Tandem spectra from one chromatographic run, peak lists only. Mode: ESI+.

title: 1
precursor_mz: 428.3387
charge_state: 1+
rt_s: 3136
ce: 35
mz_values: [141.172,269.333,293.149,298.037,313.306,316.241,321.079,323.707,325.263,340.721,341.332,364.953,378.983,382.059,382.793,384.286,387.136,404.735,409.197,410.336,411.238,412.089]
intensity_values: [6.09,5.92,4.25,6.22,10.01,8.10,4.45,11.45,4.93,8.49,11.75,5.97,12.49,4.65,5.00,4.17,100.00,62.45,7.33,27.61,17.71,17.16]

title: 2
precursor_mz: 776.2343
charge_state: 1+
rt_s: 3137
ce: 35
mz_values: [249.012,251.138,265.097,267.058,281.047,297.074,298.822,325.107,341.040,355.044,370.909,428.986,444.918,502.839,518.903,520.228,521.233,739.379,740.494,758.368,759.449,760.523]
intensity_values: [6.45,5.19,7.87,19.42,83.30,13.07,4.05,5.69,20.94,29.88,43.53,52.00,42.48,100.00,26.25,13.51,5.43,6.34,71.97,53.08,32.01,6.29]

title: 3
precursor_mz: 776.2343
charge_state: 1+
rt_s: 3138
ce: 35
mz_values: [251.217,267.139,281.062,282.169,297.107,326.023,341.064,341.984,355.128,356.187,370.441,371.267,372.002,429.092,429.985,445.199,502.660,503.795,518.993,519.794,521.019,522.275,538.967,740.645,741.391,758.641,759.686,760.428]
intensity_values: [7.70,12.88,45.70,33.40,8.61,7.71,22.41,13.99,18.91,9.20,6.92,23.94,17.03,10.42,45.90,23.68,25.81,37.40,7.17,17.52,20.90,6.85,6.16,19.06,62.74,6.65,22.44,100.00]

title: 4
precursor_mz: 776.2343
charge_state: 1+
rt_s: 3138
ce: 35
mz_values: [248.943,251.258,267.232,281.056,282.091,283.169,341.075,343.077,355.052,357.163,371.036,371.981,372.978,428.986,430.058,431.089,444.487,445.281,446.162,446.887,502.985,503.801,504.969,520.451,676.674,741.881,742.586,761.455]
intensity_values: [11.49,11.19,17.59,100.00,35.33,53.17,31.01,24.51,24.37,25.85,31.71,26.42,14.76,22.95,15.00,42.09,12.24,14.78,18.19,42.41,42.75,24.32,71.92,9.79,12.26,46.17,75.98,37.74]

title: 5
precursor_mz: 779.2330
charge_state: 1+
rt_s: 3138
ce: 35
mz_values: [268.228,270.213,281.044,283.183,284.124,354.993,357.228,360.735,372.087,429.944,431.327,432.318,447.019,448.144,488.473,503.131,504.225,505.067,505.839,667.533,679.184,690.635,720.018,742.678,743.503,761.286,762.237]
intensity_values: [8.58,8.76,10.86,12.26,7.82,5.64,9.16,7.20,8.54,15.17,12.32,7.83,8.36,4.05,4.68,14.81,13.04,4.23,10.17,10.91,5.39,5.22,4.60,11.14,100.00,10.74,4.50]

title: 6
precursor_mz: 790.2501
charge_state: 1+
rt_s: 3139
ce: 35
mz_values: [249.184,251.164,265.082,267.093,281.146,296.730,325.268,341.098,355.106,370.823,415.061,428.955,444.503,445.135,502.391,503.000,518.750,740.214,771.660]
intensity_values: [8.85,6.94,11.66,29.08,100.00,6.16,13.57,30.98,48.58,54.20,5.75,43.55,9.08,35.25,13.87,38.57,12.34,15.75,5.31]

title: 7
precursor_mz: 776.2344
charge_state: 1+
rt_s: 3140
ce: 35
mz_values: [249.080,251.078,265.171,267.135,281.132,296.982,298.964,325.038,341.088,355.098,371.053,388.691,429.014,444.892,502.826,518.911,520.243,739.775,740.661,758.441,759.468]
intensity_values: [6.49,4.49,8.42,16.53,88.72,15.49,4.27,6.24,23.07,32.37,46.36,4.41,58.20,40.06,100.00,21.23,6.79,16.31,54.05,25.78,12.30]

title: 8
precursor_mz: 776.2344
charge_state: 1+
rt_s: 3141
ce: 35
mz_values: [223.061,249.153,265.977,269.112,281.167,282.110,325.214,340.950,342.086,355.134,356.034,370.964,371.899,428.707,429.805,444.963,446.066,493.270,502.950,503.881,518.804,520.911,522.431,538.441,539.252,741.339,759.243,760.406]
intensity_values: [5.46,8.23,9.07,10.13,55.86,11.28,6.32,11.13,15.77,10.87,6.14,13.92,9.55,13.15,24.89,15.95,12.51,7.12,43.04,51.56,9.76,16.47,8.85,13.51,7.03,100.00,19.78,86.57]

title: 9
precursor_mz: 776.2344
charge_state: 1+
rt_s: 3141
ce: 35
mz_values: [266.993,281.122,282.254,283.096,341.155,342.069,343.124,356.001,357.163,371.133,372.000,373.059,429.006,430.061,431.145,444.544,445.255,446.183,446.985,503.461,504.822,518.879,741.547,742.420,743.109,759.580,761.037,761.720]
intensity_values: [13.37,93.75,36.47,38.28,22.67,10.15,11.14,12.19,45.17,40.58,20.39,10.61,20.81,20.87,38.65,8.65,23.17,13.16,25.46,22.30,100.00,10.04,38.67,73.10,45.70,17.94,62.89,28.10]

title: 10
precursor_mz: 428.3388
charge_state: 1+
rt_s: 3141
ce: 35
mz_values: [335.218,341.193,370.301,382.249,386.790,387.416,396.654,404.204,405.050,410.418,412.039]
intensity_values: [4.86,16.66,6.58,9.65,7.48,100.00,5.94,30.81,16.89,15.10,22.25]

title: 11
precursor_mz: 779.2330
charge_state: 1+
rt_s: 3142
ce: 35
mz_values: [253.135,268.100,282.222,283.313,299.032,342.991,355.032,356.252,357.277,360.012,371.014,372.117,373.085,429.132,429.951,432.058,447.168,504.961,505.954,519.826,520.643,567.173,667.483,679.638,742.831,743.659,761.489,762.545]
intensity_values: [8.54,8.95,28.69,13.53,7.79,14.77,11.28,8.25,13.10,9.94,14.11,12.18,7.07,7.20,8.97,19.21,7.79,9.24,12.79,7.19,7.18,9.18,7.84,9.86,36.77,100.00,12.92,8.07]

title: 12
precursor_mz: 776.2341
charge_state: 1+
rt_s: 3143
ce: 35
mz_values: [249.121,251.103,265.134,267.058,281.073,297.111,325.183,341.043,355.123,370.987,428.990,444.889,502.838,518.952,520.291,521.227,739.701,740.582,757.839,758.447,759.497,760.536]
intensity_values: [6.18,4.36,6.67,18.35,80.03,15.14,4.07,21.44,31.18,53.61,62.06,42.85,100.00,21.98,10.28,5.43,12.38,68.99,9.07,45.07,24.00,5.41]

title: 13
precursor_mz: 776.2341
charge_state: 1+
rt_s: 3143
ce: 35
mz_values: [251.118,264.966,267.094,268.190,281.175,282.177,297.063,299.120,326.300,342.146,355.211,356.071,359.770,371.003,372.031,388.255,428.939,430.118,444.796,446.077,502.784,503.877,519.628,521.067,522.134,740.687,741.544,760.416]
intensity_values: [12.37,11.65,17.60,14.12,68.95,42.41,8.09,8.84,7.73,7.59,26.78,12.89,8.14,25.17,21.34,6.53,26.10,32.06,13.26,13.44,38.55,54.25,11.13,9.64,8.28,28.98,68.02,100.00]

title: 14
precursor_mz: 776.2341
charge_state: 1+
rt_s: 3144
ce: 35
mz_values: [264.956,267.077,268.983,281.095,282.303,283.149,297.022,341.121,342.152,343.185,355.098,357.157,370.851,372.032,372.855,428.865,429.972,431.172,444.859,445.961,446.887,503.066,503.771,505.034,520.591,742.253,742.922,761.426]
intensity_values: [11.35,9.88,13.79,48.90,14.43,26.95,7.10,12.56,9.19,9.53,23.28,9.36,10.19,23.43,7.70,17.63,8.29,16.53,11.10,9.36,12.55,18.42,24.71,62.35,9.17,100.00,13.35,43.38]

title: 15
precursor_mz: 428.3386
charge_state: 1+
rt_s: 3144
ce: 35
mz_values: [341.056,387.273,403.671,404.463,405.132,410.065,412.254]
intensity_values: [10.12,100.00,17.58,23.56,25.90,7.68,11.52]

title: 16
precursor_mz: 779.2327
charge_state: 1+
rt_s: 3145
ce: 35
mz_values: [250.057,267.027,281.085,282.092,282.945,283.880,299.869,343.000,354.891,372.910,429.048,430.374,431.280,447.124,502.413,503.368,504.112,505.032,505.994,521.256,524.336,606.518,667.584,691.667,742.624,743.529,761.612,762.494]
intensity_values: [5.44,12.83,22.27,23.63,28.22,8.54,24.37,13.65,7.90,20.58,16.33,13.68,11.07,18.51,6.70,12.63,9.23,25.76,20.12,22.33,6.06,5.52,20.21,9.84,22.58,100.00,24.40,30.27]

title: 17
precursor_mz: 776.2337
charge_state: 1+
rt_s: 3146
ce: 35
mz_values: [249.108,250.999,265.047,267.051,281.109,296.969,298.830,325.043,341.141,355.099,370.948,388.425,429.012,444.881,502.832,518.365,518.979,520.213,521.351,739.905,740.576,757.812,758.415,759.388,760.511]
intensity_values: [9.16,7.47,5.47,17.21,82.71,13.17,4.10,4.37,20.40,31.67,53.81,8.08,58.35,40.53,100.00,5.57,19.67,9.63,4.88,19.62,60.21,6.57,39.75,15.77,6.57]

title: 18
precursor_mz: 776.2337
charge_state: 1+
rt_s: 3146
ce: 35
mz_values: [266.094,266.997,267.934,269.142,281.172,282.151,285.217,296.796,341.118,342.084,355.022,355.993,370.890,371.947,428.808,429.998,445.253,502.890,503.963,519.005,520.152,521.102,522.266,740.144,741.322,742.135,759.826,760.508]
intensity_values: [8.44,6.79,6.84,7.65,53.86,29.61,6.57,7.68,9.48,8.31,12.24,8.18,21.51,9.34,30.08,29.91,15.50,35.84,21.59,6.74,7.32,9.87,8.23,9.31,63.87,8.84,23.95,100.00]

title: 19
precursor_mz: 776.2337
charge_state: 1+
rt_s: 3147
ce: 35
mz_values: [251.063,267.082,281.178,282.051,283.082,296.824,327.154,342.077,343.073,355.035,356.196,370.859,371.923,373.014,428.863,431.281,446.976,502.717,504.064,504.924,520.430,521.322,593.226,739.117,741.355,742.461,759.514,761.431]
intensity_values: [10.69,30.86,86.33,33.62,44.07,13.01,11.33,21.77,23.61,23.71,32.45,35.99,19.76,31.10,24.76,33.94,40.77,33.89,57.81,73.49,12.82,18.20,16.69,11.41,43.65,100.00,28.03,71.48]

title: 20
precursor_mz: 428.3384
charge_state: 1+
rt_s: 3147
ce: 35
mz_values: [341.268,387.242,397.202,400.690,408.988,410.074,411.384,412.148]
intensity_values: [9.43,100.00,10.19,4.07,4.34,5.37,5.06,8.85]

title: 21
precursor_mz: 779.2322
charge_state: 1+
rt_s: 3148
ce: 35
mz_values: [249.179,268.196,281.176,283.238,296.950,298.691,343.221,355.254,356.319,371.081,374.149,381.044,430.432,431.270,432.109,446.818,447.871,455.700,502.730,503.933,504.928,639.916,649.876,711.196,743.148,743.837,760.650,761.393]
intensity_values: [12.83,5.26,25.76,20.41,7.07,5.26,5.98,8.10,14.06,9.02,7.02,7.78,5.51,7.01,8.14,6.24,14.25,5.18,6.43,9.56,13.24,4.90,5.86,12.16,100.00,61.62,9.49,6.30]

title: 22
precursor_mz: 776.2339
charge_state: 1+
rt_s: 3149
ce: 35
mz_values: [249.011,251.063,265.145,267.117,281.051,296.944,325.066,341.058,355.147,370.898,388.721,428.513,429.122,444.925,502.824,518.828,520.229,521.241,739.677,740.495,758.357,759.395,760.541]
intensity_values: [5.29,6.95,6.26,19.30,78.03,14.31,4.96,21.04,28.17,45.34,4.10,7.99,49.56,38.28,100.00,23.79,10.95,5.33,14.44,62.11,49.98,21.74,8.56]

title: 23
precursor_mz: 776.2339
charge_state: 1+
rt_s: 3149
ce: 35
mz_values: [249.146,251.151,267.077,269.075,281.136,282.199,297.956,341.118,342.130,355.039,356.226,370.887,371.900,428.952,430.010,445.006,502.768,503.892,506.724,519.843,521.128,522.342,539.841,740.449,741.354,741.993,758.786,760.347]
intensity_values: [14.56,10.80,18.75,8.40,82.91,36.06,17.42,29.00,16.08,21.84,21.33,26.71,22.99,33.20,29.32,30.96,37.13,80.96,7.64,11.17,14.83,9.75,10.32,22.68,39.31,31.37,14.56,100.00]

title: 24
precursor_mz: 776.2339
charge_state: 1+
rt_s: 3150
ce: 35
mz_values: [249.074,250.962,267.033,269.123,281.220,282.090,283.172,343.009,355.206,370.948,372.227,373.087,428.651,430.237,431.013,444.938,446.038,447.012,502.914,503.842,505.284,520.211,520.945,741.508,742.229,742.830,760.090,761.332]
intensity_values: [13.76,12.59,16.64,13.04,100.00,11.92,31.76,11.24,11.18,36.69,21.42,22.92,21.20,17.38,26.78,17.18,11.47,16.72,26.51,18.10,19.93,13.62,20.73,54.05,50.20,56.74,14.90,41.48]

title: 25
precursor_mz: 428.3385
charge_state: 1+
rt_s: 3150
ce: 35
mz_values: [232.206,382.330,387.261,397.068,404.265,405.004,410.700]
intensity_values: [7.38,6.54,100.00,8.44,13.84,17.82,11.98]

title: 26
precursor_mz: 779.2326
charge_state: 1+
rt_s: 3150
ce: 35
mz_values: [267.141,268.051,281.094,283.237,284.126,298.697,356.129,356.774,371.316,372.075,373.205,374.093,430.100,431.156,447.361,448.218,502.766,503.810,505.981,659.484,667.691,708.425,715.564,729.280,732.137,743.149,743.767,762.029]
intensity_values: [14.42,9.60,30.08,14.10,16.64,11.74,18.36,11.96,20.43,28.30,20.37,8.75,14.90,19.14,10.17,10.41,21.83,9.20,37.23,10.13,12.47,13.70,20.39,8.80,13.05,100.00,84.38,12.76]

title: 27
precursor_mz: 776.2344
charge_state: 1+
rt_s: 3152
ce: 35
mz_values: [249.091,251.064,265.069,267.060,281.042,296.956,341.122,355.107,370.984,429.063,444.802,502.237,502.891,518.805,520.221,739.750,740.585,758.414,759.510,760.487]
intensity_values: [6.67,4.81,7.55,17.47,79.64,15.09,22.94,30.37,43.80,59.33,39.60,11.63,100.00,27.10,9.94,16.19,67.29,35.52,15.06,7.04]

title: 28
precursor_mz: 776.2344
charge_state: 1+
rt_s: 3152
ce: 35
mz_values: [266.178,268.278,281.135,282.065,297.766,299.827,341.147,342.172,355.209,356.091,371.085,371.935,429.259,429.975,444.842,445.927,502.891,503.972,507.994,519.723,522.431,539.442,717.639,740.606,741.448,747.772,758.559,760.371]
intensity_values: [7.95,15.28,80.37,37.04,10.56,10.52,13.85,17.66,27.37,22.75,19.85,23.01,36.04,27.66,36.21,28.59,30.93,53.37,9.53,21.52,16.11,7.98,9.05,55.52,71.34,7.59,10.79,100.00]

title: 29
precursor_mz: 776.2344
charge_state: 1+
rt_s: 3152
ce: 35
mz_values: [248.961,266.158,267.031,281.064,282.133,283.168,298.819,341.065,342.085,343.123,355.022,370.892,373.287,428.954,429.959,431.089,444.756,445.997,446.977,502.889,503.928,504.876,520.995,741.690,742.634,759.631,760.642,761.333]
intensity_values: [20.31,16.75,28.54,84.72,47.53,59.38,14.37,27.78,11.88,22.03,44.56,38.13,23.16,33.37,16.58,53.76,25.88,15.26,28.66,45.70,45.80,100.00,40.65,83.40,79.15,12.71,28.12,80.18]

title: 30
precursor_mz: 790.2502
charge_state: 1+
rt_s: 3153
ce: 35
mz_values: [248.963,251.142,265.173,267.049,281.145,296.830,325.019,341.101,355.065,370.951,414.978,428.997,444.958,502.934,518.843,739.876,740.692]
intensity_values: [10.62,11.63,6.90,22.18,100.00,10.54,12.12,36.84,38.11,54.39,6.70,46.61,33.64,43.58,16.30,8.80,11.00]

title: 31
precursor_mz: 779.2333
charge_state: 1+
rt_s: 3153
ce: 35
mz_values: [250.058,270.049,281.029,282.275,283.191,284.287,315.293,342.032,343.199,344.125,357.237,357.899,372.030,431.029,446.047,447.898,503.889,504.903,505.880,691.610,711.006,719.603,742.186,743.405,744.204,760.277,761.537,762.483]
intensity_values: [8.08,6.68,12.16,12.34,12.95,6.75,10.66,21.59,10.06,9.06,15.09,6.40,8.52,26.07,12.70,7.92,21.28,8.02,15.04,13.28,6.10,10.06,11.67,100.00,8.64,10.67,30.81,13.10]

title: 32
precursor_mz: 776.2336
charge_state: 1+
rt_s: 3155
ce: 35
mz_values: [249.160,251.100,265.172,267.043,281.062,296.977,325.092,341.048,355.054,370.909,428.919,444.367,445.067,502.839,518.820,520.197,739.604,740.522,758.341,759.459,760.451]
intensity_values: [6.49,5.83,6.57,17.97,81.45,11.51,4.48,19.36,30.15,46.73,54.54,5.33,35.25,100.00,23.54,7.87,7.32,72.17,36.94,19.54,5.59]

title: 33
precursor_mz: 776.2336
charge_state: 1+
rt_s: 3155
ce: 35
mz_values: [265.182,268.154,269.151,270.211,281.017,282.071,296.883,341.048,342.057,355.177,356.104,370.956,372.006,429.145,430.039,444.854,446.017,503.074,504.038,508.221,519.311,521.059,521.983,740.614,741.309,742.062,759.074,760.296]
intensity_values: [7.76,11.05,8.42,8.66,40.16,18.08,8.10,13.92,6.85,9.70,6.21,28.17,12.52,13.67,19.96,11.66,25.46,36.43,21.80,9.92,8.77,6.27,9.50,14.66,40.62,9.39,6.75,100.00]

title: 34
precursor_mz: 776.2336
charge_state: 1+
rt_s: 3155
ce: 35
mz_values: [249.037,251.061,267.053,267.930,271.083,281.091,282.188,283.127,299.270,341.003,342.020,342.906,354.934,355.989,371.039,372.885,428.933,430.031,431.058,444.960,446.735,493.516,502.715,504.244,505.133,742.414,760.930,761.560]
intensity_values: [9.17,6.95,6.99,5.72,6.28,40.87,14.10,16.38,5.88,13.79,7.77,9.57,8.17,10.61,21.68,17.02,16.05,9.05,33.50,21.40,16.03,5.44,16.22,40.09,25.98,100.00,13.46,10.75]

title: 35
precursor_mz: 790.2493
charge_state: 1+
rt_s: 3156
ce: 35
mz_values: [249.058,251.145,265.093,267.061,281.154,297.112,325.114,327.115,341.118,355.114,358.899,371.004,415.072,429.025,444.868,502.907,518.743,740.564]
intensity_values: [13.46,15.28,8.42,23.54,100.00,16.10,12.27,6.23,34.96,61.77,4.29,59.28,9.57,61.91,39.06,62.84,13.60,11.28]

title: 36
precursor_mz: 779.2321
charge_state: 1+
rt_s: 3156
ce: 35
mz_values: [266.066,269.199,270.156,281.097,282.156,341.083,342.095,357.217,372.120,429.956,432.100,445.981,503.255,504.833,515.307,519.916,550.559,621.620,632.763,667.581,679.018,705.428,718.371,719.441,742.846,743.695,761.002,762.657]
intensity_values: [13.87,8.73,6.41,20.52,13.59,7.57,10.55,6.13,19.21,9.55,8.72,5.60,13.93,7.85,8.51,8.04,7.68,9.38,5.34,8.64,6.17,6.55,8.56,5.97,48.32,100.00,6.67,11.55]

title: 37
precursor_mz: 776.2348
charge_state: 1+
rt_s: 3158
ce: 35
mz_values: [248.976,251.039,265.086,267.122,281.080,296.941,325.002,341.036,355.112,370.904,388.753,429.029,444.360,444.976,502.823,518.881,520.324,739.875,740.526,758.334,759.385]
intensity_values: [7.01,4.97,7.77,13.85,88.23,13.17,4.61,23.78,34.84,50.05,4.49,59.03,5.90,37.99,100.00,21.98,4.99,24.29,59.13,18.58,10.87]

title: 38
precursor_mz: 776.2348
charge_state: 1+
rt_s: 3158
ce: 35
mz_values: [249.105,267.013,269.914,281.130,282.146,342.088,355.035,356.041,371.030,371.901,414.970,428.987,429.937,444.728,446.047,496.390,502.990,503.912,518.993,519.948,521.322,538.795,717.629,725.446,727.407,740.648,741.563,760.289]
intensity_values: [12.74,13.38,11.22,80.76,45.00,11.35,15.49,35.03,21.18,14.93,7.71,25.98,41.36,15.64,37.89,7.35,22.61,47.27,10.31,16.10,13.66,12.71,10.47,8.58,6.49,49.85,100.00,96.63]

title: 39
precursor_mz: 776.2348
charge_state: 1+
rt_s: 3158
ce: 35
mz_values: [249.136,267.002,281.160,282.008,283.206,297.681,341.143,343.162,355.214,355.983,357.042,371.072,429.059,430.067,431.166,444.966,445.863,446.731,502.699,504.136,504.856,518.910,519.733,717.593,741.808,742.558,759.554,761.304]
intensity_values: [16.20,27.25,100.00,32.45,48.95,31.81,19.95,24.32,29.66,13.18,28.78,17.38,27.34,18.90,63.04,20.70,14.92,20.31,19.27,67.14,89.94,17.42,19.13,13.89,75.49,98.88,21.18,48.68]

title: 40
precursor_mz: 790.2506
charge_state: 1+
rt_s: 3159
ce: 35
mz_values: [249.111,250.938,265.056,267.067,281.148,296.970,298.806,325.139,341.067,355.098,371.003,414.916,428.973,444.824,502.831,518.849,740.214,740.913,771.876]
intensity_values: [8.58,4.28,10.61,22.46,100.00,7.73,4.16,6.35,34.40,39.97,51.81,6.21,46.31,33.57,46.24,9.93,13.13,5.55,6.18]

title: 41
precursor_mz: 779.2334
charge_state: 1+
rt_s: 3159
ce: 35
mz_values: [265.254,269.942,281.097,282.237,283.115,284.134,356.207,371.255,430.095,430.909,431.974,447.142,448.205,504.089,505.069,506.099,519.857,521.633,545.489,667.446,674.281,689.849,718.663,742.674,743.538,761.164,762.127,762.735]
intensity_values: [7.22,6.48,44.36,14.62,8.12,6.84,5.79,10.07,5.94,22.18,10.12,11.85,6.44,16.41,27.10,27.78,6.38,11.82,8.07,13.12,10.22,7.18,6.14,20.24,100.00,7.89,16.78,9.90]

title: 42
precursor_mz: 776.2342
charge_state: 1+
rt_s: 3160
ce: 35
mz_values: [249.103,251.059,265.133,267.005,281.103,296.872,325.149,341.051,355.005,370.918,388.739,428.947,444.863,502.799,518.833,520.313,739.687,740.481,758.382,759.440,760.552]
intensity_values: [6.04,5.34,6.90,16.52,79.35,9.79,5.68,20.86,30.64,47.92,4.29,53.08,37.62,100.00,25.56,7.64,6.15,67.63,39.89,18.53,4.75]

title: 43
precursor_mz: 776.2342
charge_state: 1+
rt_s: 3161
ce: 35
mz_values: [250.234,251.920,267.045,281.134,282.114,326.332,341.113,355.133,356.094,370.797,371.884,428.992,429.982,444.945,446.145,502.701,503.967,519.783,521.504,538.861,713.411,727.636,739.910,741.061,741.801,758.730,759.755,760.503]
intensity_values: [9.62,11.59,12.19,76.32,37.43,11.79,20.81,26.56,24.89,23.21,32.86,58.64,40.38,53.42,16.71,46.75,71.53,19.92,13.75,10.71,25.39,13.04,16.21,49.80,60.84,17.94,22.66,100.00]

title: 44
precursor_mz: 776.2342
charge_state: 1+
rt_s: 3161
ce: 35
mz_values: [248.950,250.917,267.030,268.969,281.134,282.183,283.163,327.097,341.058,355.178,356.224,357.130,371.006,372.127,372.909,428.885,430.780,431.463,502.919,504.901,518.870,520.520,717.590,741.893,742.721,759.797,760.574,761.705]
intensity_values: [18.49,16.85,31.67,18.36,57.71,30.93,62.74,20.48,13.66,30.98,18.99,30.88,22.25,18.84,17.14,35.60,46.70,15.70,55.08,79.35,15.01,32.81,13.17,50.34,100.00,12.37,13.31,14.31]

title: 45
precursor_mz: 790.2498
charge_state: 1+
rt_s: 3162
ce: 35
mz_values: [249.110,251.112,265.126,267.074,281.101,296.955,325.014,341.128,355.131,370.887,429.064,444.895,502.820,518.737,740.216,740.957]
intensity_values: [14.05,10.42,6.21,22.39,100.00,9.94,12.93,33.52,42.55,43.73,50.29,32.79,46.46,13.11,20.68,5.10]

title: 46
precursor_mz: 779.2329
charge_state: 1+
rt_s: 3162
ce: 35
mz_values: [269.188,283.331,284.273,297.850,324.286,325.066,340.912,342.348,354.898,357.171,370.854,372.158,373.065,373.865,428.894,431.075,447.021,448.023,502.130,503.597,505.595,691.555,717.494,729.330,742.709,743.561,760.911,762.020]
intensity_values: [12.11,21.79,17.72,10.25,8.78,13.53,9.08,15.33,8.37,23.01,26.76,13.37,17.29,13.23,8.37,23.75,8.18,9.41,12.48,21.57,13.61,10.19,13.87,22.64,35.25,100.00,39.87,25.39]

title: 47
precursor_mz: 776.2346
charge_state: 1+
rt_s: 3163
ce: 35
mz_values: [249.118,251.044,265.159,267.099,281.119,296.905,325.166,341.125,355.080,370.991,428.987,444.923,502.811,518.898,520.200,740.385,758.430,759.372,760.507]
intensity_values: [6.22,6.38,6.46,19.62,85.89,13.26,6.65,22.81,32.62,45.46,59.18,42.70,100.00,18.44,6.92,83.11,29.37,14.82,4.62]

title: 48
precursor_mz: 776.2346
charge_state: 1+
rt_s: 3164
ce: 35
mz_values: [251.204,267.183,269.111,281.255,282.076,297.025,325.055,340.975,353.333,355.099,356.065,370.896,371.956,429.030,429.922,444.744,446.073,501.998,502.896,503.822,519.877,521.320,522.087,727.498,740.232,741.445,758.726,760.398]
intensity_values: [8.28,12.32,14.90,59.23,25.15,10.63,9.70,18.63,5.39,17.97,17.57,23.62,12.51,30.66,25.37,8.42,24.83,5.56,33.03,46.12,13.34,14.12,10.21,5.92,11.52,89.55,6.25,100.00]

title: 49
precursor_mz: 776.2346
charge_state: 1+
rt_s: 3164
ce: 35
mz_values: [250.997,267.214,269.082,281.062,282.180,283.197,297.027,300.801,341.024,342.954,354.756,355.677,371.092,373.018,429.165,430.273,444.730,445.996,446.934,502.925,503.808,504.892,521.133,523.294,726.438,742.387,759.388,761.356]
intensity_values: [11.53,18.38,8.80,61.87,22.08,48.41,15.61,10.39,11.37,13.87,18.27,10.29,32.52,22.50,28.05,12.12,14.09,10.88,29.17,22.90,17.24,67.97,16.30,9.66,11.24,100.00,14.11,43.07]

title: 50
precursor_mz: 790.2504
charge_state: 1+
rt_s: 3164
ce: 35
mz_values: [248.992,251.131,265.218,267.120,281.140,296.972,298.814,325.047,341.137,355.150,370.915,415.054,429.142,444.982,502.464,503.071,518.913,740.254]
intensity_values: [9.33,6.17,12.29,27.25,100.00,20.20,5.40,13.54,32.74,41.97,54.15,6.52,45.12,40.97,17.03,37.28,12.67,7.81]

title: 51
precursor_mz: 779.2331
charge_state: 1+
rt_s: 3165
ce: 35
mz_values: [264.944,266.295,281.112,282.097,283.066,297.085,300.078,370.880,430.824,432.116,447.286,448.013,505.552,506.217,520.833,553.495,590.330,594.937,622.537,660.723,667.627,718.579,741.611,742.974,743.604,760.397,761.130,762.666]
intensity_values: [11.42,11.55,10.93,13.22,12.68,8.25,6.71,8.99,11.51,6.56,15.22,5.62,5.58,9.34,12.38,5.69,6.71,6.13,6.09,5.87,19.78,8.92,7.04,26.83,100.00,6.09,7.18,13.21]

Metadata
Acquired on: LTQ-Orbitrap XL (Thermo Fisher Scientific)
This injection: a blank or control run
Study: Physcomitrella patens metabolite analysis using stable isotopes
